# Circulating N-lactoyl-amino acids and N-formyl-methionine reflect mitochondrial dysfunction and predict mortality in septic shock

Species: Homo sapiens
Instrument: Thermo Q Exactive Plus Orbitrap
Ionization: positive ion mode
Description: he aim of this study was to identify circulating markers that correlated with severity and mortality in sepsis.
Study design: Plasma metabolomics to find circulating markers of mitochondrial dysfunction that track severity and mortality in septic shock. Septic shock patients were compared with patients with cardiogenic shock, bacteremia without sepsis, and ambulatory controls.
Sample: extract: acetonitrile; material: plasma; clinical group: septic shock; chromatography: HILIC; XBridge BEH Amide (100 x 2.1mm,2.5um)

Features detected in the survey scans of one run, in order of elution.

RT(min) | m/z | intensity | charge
3.75 | 392.091 | 3.8e5 | -
3.75 | 360.165 | 3.6e5 | -
3.75 | 238.071 | 3.3e5 | -
3.75 | 166.072 | 2.7e5 | -
3.75 | 94.041 | 2.7e5 | -
3.75 | 216.069 | 2.1e5 | -
3.77 | 124.112 | 1.2e6 | -
3.77 | 230.102 | 6.0e5 | -
3.77 | 393.223 | 5.4e5 | -
3.77 | 160.097 | 5.0e5 | -
3.77 | 202.144 | 4.9e5 | -
3.77 | 229.155 | 4.7e5 | -
3.77 | 102.066 | 4.0e5 | -
3.77 | 427.196 | 3.9e5 | -
3.77 | 190.144 | 3.7e5 | -
3.77 | 101.060 | 2.1e5 | -
3.77 | 285.145 | 2.0e5 | -
3.79 | 371.138 | 2.0e6 | 1
3.79 | 402.260 | 2.0e6 | 1
3.79 | 454.316 | 1.9e6 | 1
3.79 | 154.097 | 1.9e6 | -
3.79 | 443.105 | 1.2e6 | -
3.79 | 268.075 | 8.6e5 | -
3.79 | 368.080 | 6.8e5 | 1
3.79 | 347.170 | 6.4e5 | -
3.79 | 153.127 | 6.0e5 | -
3.79 | 135.117 | 5.8e5 | -
3.79 | 282.114 | 5.4e5 | -
3.79 | 563.222 | 4.3e5 | -
3.79 | 254.220 | 4.3e5 | -
3.79 | 535.304 | 4.0e5 | -
3.79 | 311.148 | 3.5e5 | -
3.79 | 85.028 | 3.3e5 | -
3.79 | 245.100 | 3.1e5 | -
3.79 | 537.302 | 2.9e5 | -
3.79 | 181.043 | 2.9e5 | -
3.79 | 362.160 | 2.8e5 | -
3.79 | 369.152 | 2.4e5 | -
3.79 | 152.043 | 2.2e5 | -
3.79 | 112.087 | 2.2e5 | -
3.79 | 314.115 | 2.2e5 | -
3.79 | 116.107 | 1.9e5 | -
3.79 | 136.022 | 1.9e5 | -
3.79 | 223.054 | 1.8e5 | -
3.79 | 370.095 | 1.7e5 | -
3.81 | 97.101 | 1.9e6 | -
3.81 | 107.086 | 1.4e6 | -
3.81 | 83.086 | 1.1e6 | -
3.81 | 95.060 | 9.6e5 | -
3.81 | 171.080 | 7.4e5 | -
3.81 | 103.050 | 7.4e5 | -
3.81 | 414.223 | 5.9e5 | -
3.81 | 506.295 | 4.6e5 | -
3.81 | 231.134 | 4.4e5 | -
3.81 | 184.060 | 4.4e5 | -
3.81 | 184.133 | 3.8e5 | -
3.81 | 85.065 | 3.8e5 | -
3.81 | 428.185 | 3.6e5 | -
3.81 | 128.062 | 3.6e5 | -
3.81 | 221.092 | 3.4e5 | -
3.81 | 400.103 | 2.8e5 | -
3.81 | 416.183 | 2.8e5 | -
3.81 | 426.125 | 2.7e5 | -
3.81 | 906.975 | 2.7e5 | -
3.81 | 538.149 | 1.9e5 | -
3.81 | 298.114 | 1.8e5 | -
3.81 | 187.097 | 1.4e5 | -
3.81 | 71.533 | 1.3e5 | -
3.83 | 229.118 | 1.6e6 | -
3.83 | 388.244 | 1.5e6 | -
3.83 | 108.081 | 8.9e5 | -
3.83 | 537.248 | 5.3e5 | -
3.83 | 419.164 | 5.1e5 | -
3.83 | 532.218 | 5.0e5 | -
3.83 | 146.582 | 4.5e5 | -
3.83 | 390.260 | 4.0e5 | -
3.83 | 951.003 | 3.6e5 | -
3.83 | 541.265 | 3.2e5 | -
3.83 | 319.259 | 2.9e5 | -
3.83 | 347.222 | 2.8e5 | -
3.83 | 100.112 | 2.6e5 | -
3.83 | 262.960 | 2.6e5 | -
3.83 | 365.232 | 2.6e5 | -
3.83 | 257.150 | 2.1e5 | -
3.83 | 590.197 | 1.9e5 | -
3.83 | 83.049 | 1.7e5 | -
3.83 | 159.034 | 1.7e5 | -
3.83 | 230.139 | 1.3e5 | -
3.85 | 146.027 | 9.2e5 | -
3.85 | 85.987 | 9.0e5 | -
3.85 | 743.830 | 7.1e5 | -
3.85 | 246.043 | 5.7e5 | -
3.85 | 264.054 | 5.5e5 | -
3.85 | 727.836 | 4.2e5 | -
3.85 | 146.118 | 4.1e5 | -
3.85 | 457.137 | 4.0e5 | -
3.85 | 128.071 | 3.1e5 | -
3.85 | 659.835 | 2.3e5 | -
3.85 | 558.290 | 2.2e5 | -
3.85 | 266.033 | 2.1e5 | -
